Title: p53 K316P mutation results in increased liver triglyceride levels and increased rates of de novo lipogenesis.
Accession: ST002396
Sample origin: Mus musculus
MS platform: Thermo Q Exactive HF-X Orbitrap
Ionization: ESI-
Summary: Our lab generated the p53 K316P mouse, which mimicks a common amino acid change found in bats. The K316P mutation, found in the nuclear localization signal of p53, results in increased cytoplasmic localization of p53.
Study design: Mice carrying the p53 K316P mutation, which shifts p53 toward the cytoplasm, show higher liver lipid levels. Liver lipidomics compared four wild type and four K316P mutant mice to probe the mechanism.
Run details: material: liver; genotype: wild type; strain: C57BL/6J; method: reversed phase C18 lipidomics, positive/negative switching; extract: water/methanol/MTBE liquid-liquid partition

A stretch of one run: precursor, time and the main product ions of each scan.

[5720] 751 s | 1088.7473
143.1184 59.1
155.0813 56.1
174.1441 45.9
186.1235 63.9
197.1290 99.7
256.2024 52.1
508.3507 58.9
1088.7460 100.0

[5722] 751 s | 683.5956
50.9029 20.5
61.0040 41.7
61.0070 23.2
61.9873 100.0
201.8535 20.4
252.9538 23.1
302.1925 44.6
474.8672 20.1
548.1618 22.2

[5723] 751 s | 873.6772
61.0004 7.1
61.0035 11.7
61.9872 100.0
78.9579 64.9
168.0424 43.1
317.8317 5.6
813.6810 23.1

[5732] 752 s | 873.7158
61.9873 99.5
78.9581 100.0
137.1103 6.6
168.0426 90.9
217.0121 24.9
310.2487 6.4
371.6573 6.4
533.6573 6.5
813.6852 35.8

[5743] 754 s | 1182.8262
143.1004 13.5
197.1296 17.0
215.0705 100.0
216.9469 10.6
341.3484 12.1
547.1155 12.0
575.6519 12.4

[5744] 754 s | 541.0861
61.0037 6.3
61.0067 8.3
195.0239 6.2
213.0139 78.2
484.2836 5.4
497.0951 100.0

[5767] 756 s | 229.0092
229.0091 100.0

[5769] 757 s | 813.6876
61.0051 9.9
78.9579 100.0
142.0911 3.4
168.0423 69.6
347.3898 3.9
530.7194 3.9
620.9407 3.5
813.6906 19.7

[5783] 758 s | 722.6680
61.0001 74.5
61.0031 100.0
61.8881 56.9
76.9630 48.8
541.7659 73.7
560.1668 61.6
722.6700 81.9

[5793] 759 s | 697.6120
61.0059 34.7
61.9871 100.0
126.0014 19.0
135.9737 20.4
209.9499 19.3
302.2330 46.2
330.3110 21.1

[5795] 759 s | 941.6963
112.9850 100.0
158.0347 20.7
173.0697 27.2
205.0194 21.7
352.1920 23.2

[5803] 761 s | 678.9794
55.9338 3.6
61.0046 7.3
166.9918 100.0
302.2396 7.2
314.9853 15.1
328.2693 4.1
648.8021 3.7
673.2404 3.9
678.9793 13.4

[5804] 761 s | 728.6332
61.0040 100.0
61.0069 69.0
88.8859 50.5
302.1918 93.8
465.0446 55.4

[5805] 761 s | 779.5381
61.0051 100.0
219.1892 36.7
409.3204 35.3
455.9807 39.5
502.0110 38.0

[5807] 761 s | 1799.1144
127.2114 23.7
179.8946 28.8
293.9608 21.6
302.2376 100.0
713.5482 41.9
915.2329 25.9
1387.3706 34.7
1799.0933 37.0

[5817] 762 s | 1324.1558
96.3633 86.2
98.2127 84.4
106.7368 75.1
119.8580 77.1
133.6103 66.3
199.5812 73.1
204.4043 76.5
788.3896 96.5
1176.3114 100.0

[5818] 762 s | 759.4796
125.8725 45.4
142.8753 78.7
216.1974 54.9
216.2229 100.0
358.8263 26.7

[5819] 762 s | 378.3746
57.0336 4.9
62.0103 5.2
138.1157 4.3
216.2099 17.6
261.8647 3.9
293.1796 8.8
297.7427 5.2
335.3325 5.9
370.3348 4.3
378.3736 100.0

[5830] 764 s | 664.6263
61.0008 44.6
61.0045 100.0
218.7539 39.2
391.4636 41.0
430.3449 45.2
664.6224 93.9

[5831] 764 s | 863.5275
61.0021 100.0
139.9621 35.2
154.9735 41.1
162.9660 36.4
213.0144 86.2
295.7889 38.1
302.1883 77.6

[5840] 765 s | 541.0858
61.0067 10.9
61.0099 5.3
195.0227 7.9
213.0140 75.9
497.0953 100.0

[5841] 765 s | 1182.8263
113.9612 52.1
155.0811 63.1
302.2345 100.0
418.4872 51.4

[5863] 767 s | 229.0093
229.0091 100.0

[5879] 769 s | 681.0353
61.0024 82.9
116.9152 34.9
126.0546 41.2
302.1930 73.6
494.1355 37.9
662.0510 47.3
681.0360 100.0

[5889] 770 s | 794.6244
61.0063 48.7
219.0666 100.0
340.3599 20.6
353.8403 22.2
670.5397 24.3
779.6078 33.0

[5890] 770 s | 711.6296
59.0789 36.2
61.9874 100.0
139.9688 44.2
241.1413 35.6
524.3732 45.6

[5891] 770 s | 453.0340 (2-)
55.1481 8.7
60.8421 20.5
112.9851 9.3
143.0110 29.6
213.0149 53.7
215.5580 68.8
239.0134 11.5
271.2464 10.1
412.9835 15.4
453.0334 100.0

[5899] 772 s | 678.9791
61.0141 6.1
75.0979 3.2
166.9917 100.0
302.1833 7.5
312.3652 3.1
314.9481 3.3
314.9857 18.0
338.0201 3.1
489.2415 3.1
678.9761 23.1

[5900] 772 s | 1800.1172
140.1532 50.0
302.1898 100.0
524.8669 54.5
663.5901 49.7
703.3399 83.8
918.9168 49.0
1138.8634 62.2
1800.0995 96.3

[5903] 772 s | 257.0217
92.9950 7.1
190.9908 8.0
209.0040 9.9
213.0137 100.0
216.9905 33.3
217.9111 11.5
217.9352 13.4
219.8454 7.1
220.8449 8.0
228.9897 12.7
236.9958 11.7
257.0255 72.5

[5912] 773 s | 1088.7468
78.9929 24.9
101.0708 25.0
143.1183 48.0
153.9530 21.3
155.0821 45.2
197.1292 100.0
216.2630 21.3
256.2025 33.7
302.1929 43.8
372.0881 25.6
750.0195 26.8
893.6205 41.2

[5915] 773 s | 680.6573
61.0005 27.6
61.0035 40.4
127.0282 19.9
166.9922 100.0
167.9946 23.5
180.7781 20.1
206.0411 21.5
302.2377 43.6

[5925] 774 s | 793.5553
61.0096 100.0
63.9378 51.7
94.0270 50.0
103.9188 46.2
112.8506 49.1
125.8724 41.6
272.2222 42.8
707.6684 59.0

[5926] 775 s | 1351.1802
95.8797 65.1
221.2244 57.1
344.8675 64.8
376.1594 66.5
527.7459 62.5
893.8074 64.8
1351.1812 100.0

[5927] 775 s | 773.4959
61.0021 92.8
100.0985 36.4
125.8717 47.4
142.8751 100.0
189.1211 42.4
239.1934 42.4

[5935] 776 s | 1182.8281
189.2334 12.8
197.1292 14.7
215.0718 100.0
773.8746 13.9

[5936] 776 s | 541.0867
57.0222 5.4
61.0034 5.3
61.0065 11.6
156.1842 5.2
173.1770 5.5
187.0587 6.3
195.0237 12.4
213.0143 67.0
497.0954 100.0
531.9881 6.7

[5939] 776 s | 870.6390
61.0007 62.5
107.8764 41.9
257.0217 100.0
322.0070 44.7
547.0781 52.4
870.6473 47.8

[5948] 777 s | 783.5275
61.0086 55.6
61.0117 74.8
102.8906 51.0
302.1883 100.0
451.0248 51.9
710.3063 68.8

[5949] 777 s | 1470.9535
152.9950 53.0
226.0599 7.4
277.2188 13.1
279.2333 100.0
280.2373 29.6
288.7332 7.4
301.2194 9.4
302.1877 14.7
415.2270 19.7
416.2328 8.3
629.4951 7.7
695.4610 8.3
709.4230 7.9
857.2137 7.9
